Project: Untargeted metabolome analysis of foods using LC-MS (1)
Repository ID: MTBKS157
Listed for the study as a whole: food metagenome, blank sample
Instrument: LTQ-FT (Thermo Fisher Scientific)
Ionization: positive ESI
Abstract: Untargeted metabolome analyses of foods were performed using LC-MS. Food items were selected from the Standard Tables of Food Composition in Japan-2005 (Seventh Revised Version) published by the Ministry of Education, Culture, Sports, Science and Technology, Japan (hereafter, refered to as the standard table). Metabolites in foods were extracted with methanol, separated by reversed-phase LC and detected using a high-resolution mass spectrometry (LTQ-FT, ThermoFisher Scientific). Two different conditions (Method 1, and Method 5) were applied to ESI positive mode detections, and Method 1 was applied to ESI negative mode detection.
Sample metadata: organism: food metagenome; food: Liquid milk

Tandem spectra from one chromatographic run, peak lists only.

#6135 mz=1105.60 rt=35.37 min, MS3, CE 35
- strong (>30%): 792.635,931.536,800.464,914.348,1087.804,818.286
- medium (10-30%): 703.715,757.834,1088.493,1070.531,991.352
- weak (<10%): 369.364

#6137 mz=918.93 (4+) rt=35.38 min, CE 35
- strong (>30%): 1127.430,1073.360,976.364,1030.314,908.741
- medium (10-30%): 1992.707,1951.011,845.727,1984.802,1128.192
- weak (<10%): 809.960,1105.736,1947.040,1996.718,902.776,1362.650,1995.466,1997.825,962.656,1870.799,1957.055,810.588

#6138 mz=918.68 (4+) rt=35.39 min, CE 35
- strong (>30%): 1127.302,1979.903,1030.248,1073.372,976.241,908.572,1988.701,1991.832,1910.568,1926.288
- medium (10-30%): 1994.516,1984.713,1999.888,845.690,1947.379,1983.927,1982.867,1841.244,1987.568,1981.493,1864.572,1941.722

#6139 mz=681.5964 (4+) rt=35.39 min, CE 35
- strong (>30%): 810.205,672.844,812.969,668.584,850.779,715.251,1961.586,1982.014,606.439
- medium (10-30%): 721.474,634.507,563.478,966.709,662.594,1966.882,746.161,1997.038,645.097,1987.735,1923.116,1945.562,691.435

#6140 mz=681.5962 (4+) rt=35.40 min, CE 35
- strong (>30%): 810.240,672.970,850.741,1949.960,715.397,668.625,1965.113,813.183
- medium (10-30%): 721.426,606.659,1943.250,563.497,1967.977,1990.656,644.880,966.786,662.563,1999.828,746.554,697.394,1995.601,591.416

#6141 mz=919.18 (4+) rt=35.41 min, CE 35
- strong (>30%): 1127.559,976.524,1073.608,1030.489,908.812
- medium (10-30%): 1991.081,1982.583,845.925,1980.316,1972.869,1966.392,1960.001
- weak (<10%): 1852.356,1954.120,810.333,1072.938,1362.651,1893.021,1997.367,1128.469,1998.864,948.296

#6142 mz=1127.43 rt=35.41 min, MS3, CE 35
- strong (>30%): 1030.201,976.408
- medium (10-30%): 908.685,902.633,454.067
- weak (<10%): 1073.717,746.187,979.759,978.411,1105.545,1031.087

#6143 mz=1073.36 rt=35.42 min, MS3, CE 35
- strong (>30%): 976.191
- medium (10-30%): 908.548,976.792
- weak (<10%): 958.464

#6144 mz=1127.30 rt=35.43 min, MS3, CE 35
- strong (>30%): 1030.329
- medium (10-30%): 1073.338
- weak (<10%): 1031.189,979.127

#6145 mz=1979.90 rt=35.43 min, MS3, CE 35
- strong (>30%): 1977.021,1973.758,1944.156,1974.830,1939.135,1914.577
- medium (10-30%): 1955.701,1917.655,1927.600,1962.122,1969.790,1839.291,1958.336,1848.275,1857.079,1947.912,1931.414,1966.805,1951.276
- weak (<10%): 1920.565,1956.496,1911.691

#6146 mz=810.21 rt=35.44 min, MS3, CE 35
- strong (>30%): 753.552,792.622,762.153,710.526,787.571,755.139,703.996,801.204,745.939,667.767
- medium (10-30%): 791.671,688.260,601.435,435.190,656.714,678.866,607.039,689.036,584.473,788.231

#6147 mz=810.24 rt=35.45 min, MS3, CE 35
- strong (>30%): 792.779,801.489,697.160,744.658,632.435,568.133,700.906,791.516
- medium (10-30%): 589.440,787.647,610.496,579.299,698.210
- weak (<10%): 370.266,319.295,736.961,747.350

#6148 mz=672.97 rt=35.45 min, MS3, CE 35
- strong (>30%): 216.771,661.630,582.578

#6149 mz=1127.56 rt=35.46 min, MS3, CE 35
- strong (>30%): 1030.382
- medium (10-30%): 976.359,908.828
- weak (<10%): 1073.855,810.467

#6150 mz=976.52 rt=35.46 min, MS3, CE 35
- strong (>30%): 908.848
- weak (<10%): 809.892,810.774,746.042

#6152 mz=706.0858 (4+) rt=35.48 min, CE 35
- strong (>30%): 855.760,557.075,738.070,652.284,874.154,818.943,1963.843
- medium (10-30%): 780.908,694.963,856.676,684.461,679.593,846.892,512.483,1991.246,868.491,831.666,503.345,688.943,1974.243,1907.203,1979.874

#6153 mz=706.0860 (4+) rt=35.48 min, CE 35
- strong (>30%): 855.749,557.139,738.191,652.330,818.893,695.076,874.006,780.714
- medium (10-30%): 874.622,856.676,847.281,679.763,652.980,868.552,1996.345,512.517,646.468,642.143,831.450,611.336,684.308,558.040

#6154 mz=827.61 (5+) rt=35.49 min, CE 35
- strong (>30%): 963.125
- weak (<10%): 987.855,938.612

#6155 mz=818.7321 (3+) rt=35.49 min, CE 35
- strong (>30%): 1081.337,715.220,763.935,810.230,1045.747,1002.669
- medium (10-30%): 1002.026,1995.139,1991.138,691.536,801.321,909.202,1145.105,966.679,836.398,745.939,1961.509,1072.620,697.150,668.502,1145.727,1036.952

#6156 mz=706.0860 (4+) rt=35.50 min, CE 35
- strong (>30%): 855.738,557.073,874.217,652.416,738.042,818.696,694.995
- medium (10-30%): 1975.950,689.049,856.536,684.186,642.061,780.805,677.195,1984.094,751.276,846.927,774.981,847.575,679.709,868.284,1970.962

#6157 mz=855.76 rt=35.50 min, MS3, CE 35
- strong (>30%): 842.530,740.477,843.515,611.378,846.757,825.518,632.337
- medium (10-30%): 838.534,483.032,723.439,829.936,614.371,826.480,780.350,517.415,728.536,719.080,847.479
- weak (<10%): 751.118,844.665,741.334,807.339

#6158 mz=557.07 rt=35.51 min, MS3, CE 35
- strong (>30%): 512.520,503.441,547.827
- medium (10-30%): 504.289,548.548,498.785,494.938,448.260
- weak (<10%): 513.251,492.446,534.593

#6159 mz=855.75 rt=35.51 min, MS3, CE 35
- strong (>30%): 842.598,727.353,838.768,824.694,632.547
- medium (10-30%): 843.745,740.287,837.300,722.414,834.529,846.379,847.488
- weak (<10%): 593.281,594.043,688.364,614.459,633.174,483.542,611.085,582.343,595.123,705.709

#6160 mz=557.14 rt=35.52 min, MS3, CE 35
- strong (>30%): 512.537,503.402,548.190,498.474
- medium (10-30%): 504.052,492.376,494.897,489.391,513.441,448.219
- weak (<10%): 444.306,521.320,470.032,548.946,203.112,331.289,534.544,492.978,499.760

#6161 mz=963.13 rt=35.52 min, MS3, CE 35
- strong (>30%): 938.589,934.064
- medium (10-30%): 929.570,910.656
- weak (<10%): 939.576,881.692,927.645,885.684

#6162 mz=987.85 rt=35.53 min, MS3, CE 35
- strong (>30%): 963.320
- medium (10-30%): 954.027
- weak (<10%): 926.330,914.269,952.660,964.113,769.122,822.299,829.911,862.495,968.326

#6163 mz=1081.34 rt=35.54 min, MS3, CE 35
- strong (>30%): 968.324,1015.725,1064.128,964.199,1017.482,911.252,959.485,1024.711,982.090,902.521,1051.829,1026.106,1063.108
- medium (10-30%): 1024.055,916.604,544.155,954.609,958.499,487.617,894.129,1050.345,627.904

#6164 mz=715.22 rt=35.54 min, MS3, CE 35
- strong (>30%): 691.715,678.283,703.974,705.859,649.271,385.187,662.603
- medium (10-30%): 604.828,243.099,640.237,252.070,402.600,689.626,702.039
- weak (<10%): 256.082,496.274,609.444,679.890,579.413,221.850

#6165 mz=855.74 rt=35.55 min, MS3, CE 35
- strong (>30%): 842.492,847.153,740.397,727.765,838.437,632.512,846.442,843.207,611.560
- medium (10-30%): 723.392,819.345,843.884,826.471,824.524,825.569,814.467,406.418,369.300,788.449,484.303,820.011,682.619

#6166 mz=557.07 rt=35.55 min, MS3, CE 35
- strong (>30%): 512.570,503.400,547.964
- medium (10-30%): 504.017,492.885
- weak (<10%): 498.650,534.387,446.695,331.166,494.454,513.435

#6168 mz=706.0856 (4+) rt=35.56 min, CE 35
- strong (>30%): 855.663,652.295,874.180,556.878,738.261,818.908,695.143,557.596,780.879,847.263,856.650,642.139
- medium (10-30%): 1966.463,652.934,680.191,675.480,868.433,688.898,684.200,1991.400,774.953,732.248

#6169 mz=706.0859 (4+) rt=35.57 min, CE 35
- strong (>30%): 855.766,557.017,652.407,738.115,856.681,818.778,873.970
- medium (10-30%): 874.641,1950.880,679.717,695.003,780.818,775.549,1965.208,684.315,847.495,558.051,642.274,868.480,740.354,831.638,732.049

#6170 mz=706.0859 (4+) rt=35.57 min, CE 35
- strong (>30%): 855.691,557.064,874.171,652.290,738.087,1973.936,694.984,818.753
- medium (10-30%): 780.786,642.159,831.432,679.726,846.974,675.349,1969.535,812.943,512.528,646.421,1990.665,684.266,611.233,868.437

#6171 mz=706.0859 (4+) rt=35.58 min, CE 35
- strong (>30%): 856.249,556.934,652.446,855.459,695.113,874.143,557.585,818.679,642.150,738.499,737.816,697.759,780.801
- medium (10-30%): 679.803,847.129,819.639,874.833,1994.786,813.228,684.343,1986.141,675.374

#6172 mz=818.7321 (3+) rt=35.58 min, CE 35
- strong (>30%): 1974.619,1081.314,1996.230,715.240,1002.337,763.970
- medium (10-30%): 809.980,1045.619,1145.327,691.631,1957.735,697.451,836.424,1993.447,966.777,746.070,758.060,1046.232,801.568,810.592,1036.853
- weak (<10%): 800.842

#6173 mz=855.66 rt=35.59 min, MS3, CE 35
- strong (>30%): 842.444,611.368,846.590
- medium (10-30%): 847.225,740.373,837.697,843.644,838.703,632.465,829.093,824.745,798.343,727.563,819.889,723.206,799.489,741.442,678.646,709.766
- weak (<10%): 834.462,844.982,825.879

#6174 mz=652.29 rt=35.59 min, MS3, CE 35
- strong (>30%): 622.576,556.960,613.399,584.803
- medium (10-30%): 503.508,512.517,641.578,617.255
- weak (<10%): 504.606,623.321,526.910,557.934,513.148,585.463,628.888

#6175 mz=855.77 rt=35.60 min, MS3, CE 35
- strong (>30%): 842.458,846.874,837.706,825.670,838.619,632.431,834.408
- medium (10-30%): 740.381,671.996,745.459,517.484,770.500,718.721,727.887,613.527,610.504,844.290,476.261,611.463,458.726,726.687,735.418

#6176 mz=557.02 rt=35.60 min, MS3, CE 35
- strong (>30%): 512.384,503.774,548.016
- medium (10-30%): 513.220,494.472
- weak (<10%): 203.516,269.343,416.000,534.027,331.360,483.811,332.730,473.451

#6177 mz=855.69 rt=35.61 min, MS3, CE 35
- strong (>30%): 846.563,837.971,842.460,740.359,824.630,611.275,826.086,632.407,819.812,843.494
- medium (10-30%): 727.448,741.139,500.226,710.799,798.263,790.037,476.590,458.295,483.259,815.357,829.803,810.855

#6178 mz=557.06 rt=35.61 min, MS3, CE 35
- strong (>30%): 512.687,548.087,503.493
- medium (10-30%): 499.002,498.187,448.280,444.318
- weak (<10%): 536.668,522.018,504.113,437.718,260.347,494.523,197.302,446.722,482.928,331.427

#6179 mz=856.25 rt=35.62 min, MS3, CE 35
- strong (>30%): 846.912,740.509,632.534,842.585,727.362,838.447
- medium (10-30%): 824.642,816.801,811.127,820.154,814.770,728.443,844.473,843.660,825.452,368.244,420.192,723.236,466.446,729.497,722.210
- weak (<10%): 576.129

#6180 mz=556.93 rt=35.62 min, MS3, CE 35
- strong (>30%): 512.534,503.549,548.090
- medium (10-30%): 437.822,494.541,429.113
- weak (<10%): 521.554,493.009,495.505,498.431,286.309,515.321,492.371

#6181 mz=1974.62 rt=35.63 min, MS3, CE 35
- strong (>30%): 1913.759,1966.456,1947.024,1914.694,1956.467
- medium (10-30%): 1892.532,1973.043,1948.194,1930.799,1928.088,1962.342,1923.908,1945.297
- weak (<10%): 1961.396,1952.393,1786.531,1912.850,1895.371,1934.735,1926.418,1940.424,1963.416

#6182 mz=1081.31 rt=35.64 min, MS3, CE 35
- strong (>30%): 1063.937,968.449,899.765,959.632,1002.499
- medium (10-30%): 925.195,959.014,797.600,911.651,1022.687,904.649,1037.431,824.266,747.148,1067.285,1041.819,910.983,1016.018,361.077,698.218,907.088,680.215

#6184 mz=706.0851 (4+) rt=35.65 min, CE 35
- strong (>30%): 855.723,652.500,556.905,738.025,1988.254,874.116,695.033,1999.317,818.763,1984.821,557.550,679.707
- medium (10-30%): 780.634,1932.425,856.539,689.136,847.168,677.525,642.113,684.407,675.443,1887.698

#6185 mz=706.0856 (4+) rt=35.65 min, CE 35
- strong (>30%): 855.796,1954.985,557.099,652.386,1995.031,874.115,1913.406,1927.723,1966.840,738.070,694.931,1919.164,1989.643,1920.398,847.188,856.786,780.817,1869.599
- medium (10-30%): 1859.715,679.831,818.852,1982.988

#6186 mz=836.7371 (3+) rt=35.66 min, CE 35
- strong (>30%): 1112.796
- weak (<10%): 1977.522,742.281

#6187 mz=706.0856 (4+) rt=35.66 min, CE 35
- strong (>30%): 855.731,1987.914,1990.900,652.265,874.205,1984.388,557.009,1991.857,738.072,1949.428,695.074,1957.831
- medium (10-30%): 1999.478,818.925,780.846,642.110,868.728,1997.480,675.270,846.884,622.392,1965.753

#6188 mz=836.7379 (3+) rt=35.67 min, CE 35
- strong (>30%): 1112.624
- medium (10-30%): 1990.760,1966.602
- weak (<10%): 1982.036,1971.688,1999.818,742.106

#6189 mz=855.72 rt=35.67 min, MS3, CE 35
- strong (>30%): 727.254,824.791,593.535,842.495,820.589,839.275,740.540,821.625,605.971,843.653
- medium (10-30%): 723.510,724.211,455.276,594.642,825.904,722.509,727.872,813.071,798.199,610.508,386.180,704.334

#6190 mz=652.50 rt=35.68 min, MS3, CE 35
- strong (>30%): 622.895,557.119
- medium (10-30%): 609.198,585.432,638.540,555.861,616.936,545.447
- weak (<10%): 512.549,492.414,295.263,542.223,624.090,564.736

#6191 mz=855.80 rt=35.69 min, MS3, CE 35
- strong (>30%): 826.103,847.141,842.424,824.566,843.506,611.035,482.229,745.572
- medium (10-30%): 736.513,351.123,791.611,356.236,741.820,723.198,605.319,632.442,612.431,837.900,483.412,420.510,722.355,727.129

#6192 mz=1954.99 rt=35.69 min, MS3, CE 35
- strong (>30%): 1951.859
- medium (10-30%): 1915.602,1918.969,1831.521,1939.042,1858.053,1924.528,1912.476,1914.594,1895.581,1932.490,1874.755,1816.405
- weak (<10%): 1941.844,1941.094,1879.306,1836.276,1903.857,1908.509,1943.667,1840.238,1935.439

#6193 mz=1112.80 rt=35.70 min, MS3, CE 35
- strong (>30%): 1063.846,1054.853
- medium (10-30%): 1041.646,1042.250
- weak (<10%): 1094.882,1046.197

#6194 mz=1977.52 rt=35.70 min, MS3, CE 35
- strong (>30%): 1940.455,1935.128,1941.523,1975.082,1937.272,1948.366,1955.341,1942.208,1963.093,1969.339
- medium (10-30%): 1927.147,1908.759,1906.809,1916.375,1933.699,1904.416,1952.038,1974.153,1951.067,1884.845,1910.890,1894.991

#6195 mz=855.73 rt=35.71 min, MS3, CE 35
- strong (>30%): 838.047,847.457,842.519,740.243,807.056,824.260,727.781,611.173,701.678,846.630,727.034
- medium (10-30%): 769.494,789.112,632.498,614.484,843.648,612.504,839.012,616.671,695.463,844.910,483.379

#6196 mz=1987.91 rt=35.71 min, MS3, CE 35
- strong (>30%): 1963.257,1985.340,1945.022,1976.865,1968.062,1966.318,1956.806
- medium (10-30%): 1960.998,1980.610,1938.611,1833.947,1829.942,1851.771,1923.062,1939.614,1971.224,1961.750,1933.735,1967.021,1983.086
- weak (<10%): 1955.470,1959.726

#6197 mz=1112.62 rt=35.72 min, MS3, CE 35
- strong (>30%): 1063.643,1054.664
- medium (10-30%): 1041.655
- weak (<10%): 1094.836,1045.545,1055.275

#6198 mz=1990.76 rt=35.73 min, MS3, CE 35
- strong (>30%): 1958.334,1984.273,1971.166,1969.981,1939.338,1960.558
- medium (10-30%): 1932.239,1955.835,1983.178,1934.736,1986.337,1922.478,1981.743,1969.293,1923.952,1966.243,1951.096,1964.739,1877.341
- weak (<10%): 1957.682,1985.358,1933.564

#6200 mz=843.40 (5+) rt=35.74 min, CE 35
- strong (>30%): 982.990
- weak (<10%): 958.474,1007.763

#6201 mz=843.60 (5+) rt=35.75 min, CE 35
- strong (>30%): 983.132
- medium (10-30%): 1998.318
- weak (<10%): 1991.975,1892.763,958.561,806.513

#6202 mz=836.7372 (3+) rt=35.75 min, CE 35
- strong (>30%): 1112.849,1991.516,1997.958
- medium (10-30%): 1974.192
- weak (<10%): 1947.294,742.415,1979.043,1961.304,1993.532,1983.983,1807.016,1976.203,1955.584,1922.414
